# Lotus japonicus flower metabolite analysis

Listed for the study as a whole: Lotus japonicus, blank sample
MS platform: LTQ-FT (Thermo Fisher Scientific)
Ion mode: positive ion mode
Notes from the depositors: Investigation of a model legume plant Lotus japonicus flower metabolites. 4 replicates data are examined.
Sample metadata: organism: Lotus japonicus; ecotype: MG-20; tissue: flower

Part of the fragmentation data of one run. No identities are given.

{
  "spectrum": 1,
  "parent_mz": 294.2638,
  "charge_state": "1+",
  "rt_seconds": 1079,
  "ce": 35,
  "msms": [[173.158,2],[249.036,100],[249.976,11]]
}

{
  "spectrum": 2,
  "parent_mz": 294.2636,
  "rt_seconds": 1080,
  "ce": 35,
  "msms": [[173.016,2],[249.060,100],[250.083,6]]
}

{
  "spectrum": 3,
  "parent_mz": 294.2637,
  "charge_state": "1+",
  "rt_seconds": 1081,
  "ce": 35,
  "msms": [[173.023,2],[249.076,100],[250.070,4]]
}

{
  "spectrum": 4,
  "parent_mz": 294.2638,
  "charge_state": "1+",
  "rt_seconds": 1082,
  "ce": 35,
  "msms": [[173.051,3],[249.019,100],[249.963,8]]
}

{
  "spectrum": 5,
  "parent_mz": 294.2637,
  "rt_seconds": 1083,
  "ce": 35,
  "msms": [[173.068,2],[249.049,100],[250.127,8]]
}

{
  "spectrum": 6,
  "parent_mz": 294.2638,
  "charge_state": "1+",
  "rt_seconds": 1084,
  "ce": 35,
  "msms": [[172.997,2],[249.018,100],[250.125,6]]
}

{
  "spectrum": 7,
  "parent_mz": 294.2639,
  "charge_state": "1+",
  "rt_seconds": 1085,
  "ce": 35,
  "msms": [[173.137,2],[249.059,100],[250.109,6]]
}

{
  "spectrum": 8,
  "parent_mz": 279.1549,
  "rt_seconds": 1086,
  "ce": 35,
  "msms": [[100.079,16],[162.908,3],[262.002,100],[263.122,6]]
}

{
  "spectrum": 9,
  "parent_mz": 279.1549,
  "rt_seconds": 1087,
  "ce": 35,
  "msms": [[100.104,13],[162.940,2],[262.049,100],[263.087,6]]
}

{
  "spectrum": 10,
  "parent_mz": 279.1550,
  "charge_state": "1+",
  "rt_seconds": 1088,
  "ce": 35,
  "msms": [[100.005,12],[163.089,3],[262.064,100],[263.145,5]]
}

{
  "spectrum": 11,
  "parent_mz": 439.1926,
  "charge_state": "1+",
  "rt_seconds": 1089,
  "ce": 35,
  "msms": [[242.070,6],[260.107,100],[261.255,6],[277.129,2],[324.897,18],[349.012,4],[391.893,3],[392.780,3],[421.957,95],[423.142,7]]
}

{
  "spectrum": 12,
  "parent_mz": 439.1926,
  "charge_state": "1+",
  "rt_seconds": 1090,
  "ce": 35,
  "msms": [[242.229,4],[260.057,100],[261.146,5],[324.961,16],[348.945,3],[421.449,18],[422.164,64],[423.233,10]]
}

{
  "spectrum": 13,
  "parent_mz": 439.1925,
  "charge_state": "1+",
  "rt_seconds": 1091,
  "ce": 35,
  "msms": [[242.105,6],[260.058,97],[261.189,5],[324.964,21],[348.970,2],[392.055,5],[422.001,100],[423.147,5]]
}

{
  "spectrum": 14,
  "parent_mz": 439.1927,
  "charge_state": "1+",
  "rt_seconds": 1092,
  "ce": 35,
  "msms": [[242.060,2],[260.067,88],[261.038,5],[277.065,3],[324.876,16],[349.074,5],[392.027,3],[421.959,100],[423.005,7]]
}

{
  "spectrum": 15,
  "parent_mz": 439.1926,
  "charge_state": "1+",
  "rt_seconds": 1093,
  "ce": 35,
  "msms": [[229.200,2],[242.115,7],[260.132,90],[261.135,6],[289.030,2],[324.962,19],[349.065,6],[422.040,100],[423.144,8]]
}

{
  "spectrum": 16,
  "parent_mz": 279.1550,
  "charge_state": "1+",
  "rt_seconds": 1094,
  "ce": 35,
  "msms": [[99.999,4],[162.944,4],[261.984,100],[263.015,8]]
}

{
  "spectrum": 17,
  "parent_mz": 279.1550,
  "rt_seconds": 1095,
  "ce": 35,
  "msms": [[100.070,4],[162.908,5],[230.748,3],[261.150,25],[262.060,100],[263.188,2]]
}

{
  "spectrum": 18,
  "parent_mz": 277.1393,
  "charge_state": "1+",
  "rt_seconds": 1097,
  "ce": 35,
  "msms": [[140.071,2],[145.036,3],[162.901,12],[180.124,3],[259.966,100],[261.098,6]]
}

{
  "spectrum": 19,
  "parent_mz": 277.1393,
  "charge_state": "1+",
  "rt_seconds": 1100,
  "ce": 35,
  "msms": [[140.010,2],[162.884,9],[180.012,2],[259.970,100],[261.068,8]]
}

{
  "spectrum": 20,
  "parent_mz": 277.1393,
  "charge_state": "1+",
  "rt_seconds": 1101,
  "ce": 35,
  "msms": [[140.070,2],[144.957,2],[162.909,10],[259.978,100],[261.100,2]]
}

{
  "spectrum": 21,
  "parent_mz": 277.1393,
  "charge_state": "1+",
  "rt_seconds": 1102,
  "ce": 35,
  "msms": [[144.955,3],[162.951,9],[260.009,100],[261.114,8]]
}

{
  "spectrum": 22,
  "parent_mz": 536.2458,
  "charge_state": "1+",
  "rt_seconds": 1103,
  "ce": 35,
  "msms": [[223.020,13],[247.801,14],[277.038,53],[281.070,100],[282.184,23],[299.050,35],[307.115,21],[315.964,15],[395.926,54],[404.123,19],[440.160,35],[454.947,14],[487.879,44],[493.463,9],[503.058,13],[504.049,15],[508.215,34],[513.349,25],[518.462,51],[519.346,36],[520.345,18]]
}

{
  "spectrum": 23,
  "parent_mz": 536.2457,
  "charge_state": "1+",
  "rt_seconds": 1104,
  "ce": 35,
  "msms": [[276.946,24],[280.929,97],[282.116,100],[314.389,9],[375.461,10],[406.382,53],[416.185,9],[416.915,30],[421.437,8],[433.385,16],[439.220,10],[441.100,17],[459.252,17],[487.415,8],[501.073,13],[502.809,7],[503.474,13],[504.076,55],[507.181,11],[517.324,6],[519.179,89],[519.938,45]]
}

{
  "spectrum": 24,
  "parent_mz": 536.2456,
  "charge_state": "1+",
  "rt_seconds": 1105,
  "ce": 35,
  "msms": [[238.789,18],[259.952,15],[277.057,88],[281.131,77],[281.966,36],[283.284,50],[305.030,17],[314.093,16],[323.169,9],[369.972,9],[373.103,14],[375.177,7],[405.877,33],[430.018,6],[431.924,38],[448.922,10],[493.213,25],[503.421,38],[504.042,53],[518.795,100],[519.727,82]]
}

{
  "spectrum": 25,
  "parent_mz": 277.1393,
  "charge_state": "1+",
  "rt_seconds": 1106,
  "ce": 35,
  "msms": [[140.117,2],[145.084,2],[162.966,9],[180.078,2],[259.964,100],[260.920,7]]
}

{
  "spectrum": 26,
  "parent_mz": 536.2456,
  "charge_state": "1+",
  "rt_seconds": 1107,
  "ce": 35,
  "msms": [[196.227,9],[260.300,25],[277.212,41],[281.092,50],[299.931,10],[357.985,7],[375.020,5],[387.298,16],[408.241,4],[445.741,19],[447.098,23],[447.998,7],[495.131,11],[499.783,33],[502.889,30],[503.839,13],[504.839,22],[507.743,14],[518.449,11],[519.699,100],[520.574,3],[525.130,7]]
}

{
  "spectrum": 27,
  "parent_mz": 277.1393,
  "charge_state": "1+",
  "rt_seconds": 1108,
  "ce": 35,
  "msms": [[162.897,9],[180.118,2],[259.964,100],[260.970,7]]
}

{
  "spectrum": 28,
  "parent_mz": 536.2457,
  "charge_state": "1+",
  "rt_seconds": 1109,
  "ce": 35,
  "msms": [[244.082,16],[260.039,11],[263.226,21],[277.010,100],[280.970,57],[282.144,22],[308.135,5],[310.306,7],[344.188,35],[387.051,32],[405.151,11],[419.396,20],[429.167,15],[493.467,19],[502.037,11],[503.315,62],[504.076,41],[507.274,16],[509.418,13],[518.627,77],[519.407,9],[520.078,17]]
}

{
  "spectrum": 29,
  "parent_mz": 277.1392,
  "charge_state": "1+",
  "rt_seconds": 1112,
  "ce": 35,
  "msms": [[145.081,3],[162.930,9],[260.042,100],[261.007,5]]
}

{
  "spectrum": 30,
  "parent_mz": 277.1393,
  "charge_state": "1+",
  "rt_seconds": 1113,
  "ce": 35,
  "msms": [[140.128,2],[145.012,2],[162.847,8],[180.098,2],[259.980,100],[261.136,8]]
}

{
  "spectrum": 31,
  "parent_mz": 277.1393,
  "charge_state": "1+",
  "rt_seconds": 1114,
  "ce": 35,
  "msms": [[145.025,3],[162.846,11],[180.085,3],[260.066,100],[261.181,7]]
}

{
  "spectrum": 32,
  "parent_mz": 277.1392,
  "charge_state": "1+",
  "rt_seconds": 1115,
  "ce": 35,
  "msms": [[140.136,2],[162.914,9],[180.154,2],[260.006,100],[261.168,6]]
}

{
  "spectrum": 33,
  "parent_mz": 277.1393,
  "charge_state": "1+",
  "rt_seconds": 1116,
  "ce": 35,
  "msms": [[145.026,2],[162.846,9],[259.970,100],[261.072,6]]
}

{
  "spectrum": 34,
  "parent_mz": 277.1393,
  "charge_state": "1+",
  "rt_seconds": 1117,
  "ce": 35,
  "msms": [[140.139,2],[144.994,4],[162.894,11],[180.047,2],[260.126,100],[261.095,5]]
}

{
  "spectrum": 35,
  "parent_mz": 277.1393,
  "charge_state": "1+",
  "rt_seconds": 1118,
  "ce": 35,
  "msms": [[144.998,2],[162.946,9],[260.032,100],[261.099,5]]
}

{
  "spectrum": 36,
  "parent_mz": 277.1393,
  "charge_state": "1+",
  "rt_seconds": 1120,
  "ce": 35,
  "msms": [[140.128,2],[144.953,3],[162.884,10],[180.186,2],[260.072,100],[261.117,6]]
}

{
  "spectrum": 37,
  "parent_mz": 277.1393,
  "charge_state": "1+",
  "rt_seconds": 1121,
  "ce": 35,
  "msms": [[145.068,3],[162.896,9],[260.012,100],[261.132,4]]
}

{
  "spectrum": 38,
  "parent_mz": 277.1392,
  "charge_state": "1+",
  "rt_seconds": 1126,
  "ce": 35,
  "msms": [[98.052,22],[162.862,8],[259.968,100],[261.036,8]]
}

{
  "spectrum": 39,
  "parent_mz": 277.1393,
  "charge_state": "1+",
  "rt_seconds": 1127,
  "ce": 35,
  "msms": [[97.982,41],[162.978,6],[260.005,100],[261.012,6]]
}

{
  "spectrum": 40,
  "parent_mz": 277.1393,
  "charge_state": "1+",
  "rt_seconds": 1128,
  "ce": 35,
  "msms": [[98.006,72],[162.946,3],[180.126,2],[260.052,100],[261.145,5]]
}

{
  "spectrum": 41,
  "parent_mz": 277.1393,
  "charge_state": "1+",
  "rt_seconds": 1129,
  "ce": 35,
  "msms": [[98.044,93],[163.051,3],[180.091,2],[260.120,100],[261.148,6]]
}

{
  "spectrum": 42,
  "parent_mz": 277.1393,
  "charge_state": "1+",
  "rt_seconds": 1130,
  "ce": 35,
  "msms": [[97.993,95],[99.116,2],[260.024,100],[261.079,5]]
}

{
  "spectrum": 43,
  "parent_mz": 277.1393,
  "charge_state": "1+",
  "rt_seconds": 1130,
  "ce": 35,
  "msms": [[97.969,100],[99.036,2],[180.091,3],[260.083,84],[261.089,5]]
}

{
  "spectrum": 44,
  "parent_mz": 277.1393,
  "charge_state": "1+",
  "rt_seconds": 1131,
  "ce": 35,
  "msms": [[97.978,100],[180.171,3],[260.083,74],[261.147,4]]
}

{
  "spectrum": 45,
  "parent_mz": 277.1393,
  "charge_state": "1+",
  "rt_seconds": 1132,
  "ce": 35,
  "msms": [[98.002,100],[99.093,3],[260.120,74],[261.054,6]]
}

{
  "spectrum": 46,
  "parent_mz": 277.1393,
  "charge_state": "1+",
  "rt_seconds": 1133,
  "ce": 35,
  "msms": [[97.991,100],[260.118,80]]
}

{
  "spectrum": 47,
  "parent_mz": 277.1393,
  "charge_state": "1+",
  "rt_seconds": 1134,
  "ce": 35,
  "msms": [[98.012,100],[260.021,80],[261.148,2]]
}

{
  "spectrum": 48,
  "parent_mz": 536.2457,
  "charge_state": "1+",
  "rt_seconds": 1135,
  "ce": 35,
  "msms": [[276.999,16],[281.181,43],[282.044,23],[296.855,27],[298.785,28],[406.928,30],[417.226,11],[478.493,16],[502.989,32],[503.973,23],[516.024,9],[518.105,39],[519.024,100],[519.960,47],[521.246,28]]
}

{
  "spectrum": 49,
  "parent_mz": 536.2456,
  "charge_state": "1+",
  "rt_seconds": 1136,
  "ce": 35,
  "msms": [[200.044,3],[248.917,9],[277.078,97],[281.183,73],[310.178,11],[336.317,4],[361.228,6],[406.717,28],[409.681,23],[411.941,4],[436.453,5],[452.137,5],[455.725,21],[501.665,7],[503.015,27],[503.845,9],[518.564,100],[519.859,74]]
}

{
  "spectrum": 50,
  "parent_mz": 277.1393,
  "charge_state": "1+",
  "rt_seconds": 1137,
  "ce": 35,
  "msms": [[97.999,100],[260.087,79]]
}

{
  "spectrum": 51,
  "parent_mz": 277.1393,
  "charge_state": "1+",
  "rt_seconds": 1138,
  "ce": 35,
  "msms": [[97.967,100],[180.051,3],[260.078,75],[261.147,7]]
}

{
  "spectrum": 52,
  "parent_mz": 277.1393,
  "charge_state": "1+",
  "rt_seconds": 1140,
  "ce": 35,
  "msms": [[97.958,100],[99.089,2],[260.059,76],[261.085,5]]
}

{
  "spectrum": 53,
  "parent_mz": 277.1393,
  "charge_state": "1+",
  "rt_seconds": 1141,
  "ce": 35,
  "msms": [[98.019,100],[99.036,4],[180.146,2],[260.042,83],[261.074,6]]
}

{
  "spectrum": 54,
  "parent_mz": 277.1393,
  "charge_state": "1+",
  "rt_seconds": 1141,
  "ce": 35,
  "msms": [[98.038,100],[180.035,3],[260.131,79],[261.255,4]]
}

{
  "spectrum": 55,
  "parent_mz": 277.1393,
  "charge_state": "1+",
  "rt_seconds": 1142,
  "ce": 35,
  "msms": [[97.966,100],[99.054,3],[180.158,3],[260.032,70],[261.128,5]]
}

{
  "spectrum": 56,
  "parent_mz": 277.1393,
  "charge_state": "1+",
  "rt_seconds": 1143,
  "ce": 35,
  "msms": [[98.018,100],[99.066,3],[179.998,2],[260.090,74],[261.142,3]]
}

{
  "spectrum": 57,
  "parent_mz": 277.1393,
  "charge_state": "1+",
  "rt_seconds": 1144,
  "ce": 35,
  "msms": [[98.030,100],[99.089,4],[260.061,78],[261.148,6]]
}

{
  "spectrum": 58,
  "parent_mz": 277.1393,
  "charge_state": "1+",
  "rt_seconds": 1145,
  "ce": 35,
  "msms": [[98.073,100],[99.094,2],[260.112,78],[261.284,2]]
}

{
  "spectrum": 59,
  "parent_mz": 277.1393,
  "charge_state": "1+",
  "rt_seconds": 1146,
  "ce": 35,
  "msms": [[98.000,100],[260.125,76]]
}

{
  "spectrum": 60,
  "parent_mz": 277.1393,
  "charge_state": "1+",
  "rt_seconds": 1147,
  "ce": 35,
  "msms": [[98.012,100],[180.024,2],[260.088,70],[261.149,5]]
}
